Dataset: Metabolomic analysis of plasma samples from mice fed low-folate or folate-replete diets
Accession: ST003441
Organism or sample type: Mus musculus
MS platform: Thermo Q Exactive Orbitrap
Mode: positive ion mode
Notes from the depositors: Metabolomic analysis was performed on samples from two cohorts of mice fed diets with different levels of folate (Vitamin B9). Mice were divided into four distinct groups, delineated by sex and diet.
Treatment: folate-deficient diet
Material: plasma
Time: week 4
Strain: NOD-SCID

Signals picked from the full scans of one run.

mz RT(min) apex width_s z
112.051 6.74 1.7e6 8 1
171.113 6.78 3.8e6 52 -
118.086 6.78 2.2e6 13 -
233.915 6.78 1.4e6 191 -
121.040 6.82 1.0e6 6 -
616.175 6.84 1.8e6 82 1
139.050 6.88 3.7e7 12 1
118.123 6.90 7.3e5 16 -
144.982 6.96 6.4e6 92 -
95.060 6.96 1.4e6 240 -
148.097 6.96 7.8e5 13 -
146.980 6.98 2.6e6 169 -
267.059 6.98 1.5e6 14 1
125.071 7.00 2.4e6 143 -
104.071 7.02 4.8e6 13 1
170.093 7.06 1.8e6 5 -
130.086 7.12 4.9e6 13 1
261.144 7.12 8.6e5 17 -
126.103 7.12 6.8e5 222 -
72.081 7.14 7.6e6 6 -
77.091 7.14 1.4e6 6 -
212.085 7.16 1.0e6 214 -
240.109 7.16 7.5e5 13 1
170.093 7.18 7.4e6 7 -
118.086 7.22 3.0e7 14 1
72.081 7.22 8.3e6 7 1
124.087 7.22 3.2e6 240 -
212.087 7.22 1.1e6 20 -
124.100 7.24 3.4e6 14 -
77.091 7.24 1.8e6 10 -
171.096 7.24 7.2e5 14 -
834.716 7.24 5.3e5 13 -
927.351 7.26 7.8e5 18 -
927.240 7.26 6.8e5 26 -
834.517 7.30 5.8e5 12 -
927.574 7.30 5.1e5 17 -
144.982 7.34 5.7e6 16 -
112.087 7.34 9.0e5 13 -
927.129 7.34 5.3e5 18 3
73.065 7.36 1.1e6 497 -
327.158 7.46 8.2e5 14 -
116.066 7.46 5.1e5 10 -
70.065 7.48 2.1e6 12 1
116.071 7.50 8.0e7 12 1
122.084 7.50 2.4e7 12 -
117.074 7.50 4.8e6 12 1
75.076 7.50 2.2e6 12 -
121.081 7.50 8.4e5 12 -
969.029 7.54 1.0e6 30 -
968.918 7.56 1.3e6 41 -
189.123 7.58 1.2e6 12 1
970.587 7.62 1.7e6 41 1
968.695 7.64 2.6e6 33 -
968.473 7.64 2.5e6 35 -
969.140 7.64 6.2e5 11 -
872.025 7.64 5.6e5 8 -
158.154 7.66 3.7e6 27 -
968.140 7.66 5.8e5 37 -
970.476 7.68 2.0e6 39 -
226.045 7.68 6.1e5 14 -
136.076 7.70 1.1e7 14 1
147.044 7.70 2.2e6 13 1
119.049 7.70 1.9e6 14 1
182.081 7.72 2.2e7 14 1
165.055 7.72 9.0e6 13 1
192.108 7.72 7.5e6 13 -
170.093 7.72 5.5e6 14 1
123.044 7.72 3.6e6 14 1
145.100 7.72 2.9e6 12 -
174.085 7.72 2.6e6 13 -
968.807 7.72 2.0e6 29 -
968.362 7.72 1.9e6 39 -
127.076 7.72 6.9e5 13 -
156.074 7.72 6.2e5 13 -
874.029 7.72 5.8e5 11 -
968.251 7.74 1.4e6 17 3
970.809 7.74 1.1e6 30 -
130.068 7.74 1.1e6 10 -
970.142 7.76 8.1e5 35 -
970.254 7.78 1.3e6 41 1
229.155 7.78 7.0e5 13 -
146.081 7.78 5.9e5 12 -
875.629 7.80 5.0e5 17 -
970.365 7.82 1.9e6 35 -
875.131 7.82 9.6e5 17 -
875.431 7.82 7.7e5 29 -
273.108 7.82 5.0e5 13 -
873.329 7.84 1.8e6 35 2
873.228 7.88 1.1e6 37 2
970.920 7.88 7.3e5 27 -
873.528 7.90 1.9e6 37 -
875.231 7.90 8.0e5 35 -
875.031 7.90 8.0e5 26 2
873.628 7.92 1.9e6 32 -
970.699 7.94 1.6e6 37 -
874.129 7.94 5.3e5 14 -
162.113 7.96 1.1e8 12 1
873.929 7.96 8.2e5 39 1
794.026 7.96 5.0e5 29 -
160.133 7.98 1.4e7 12 1
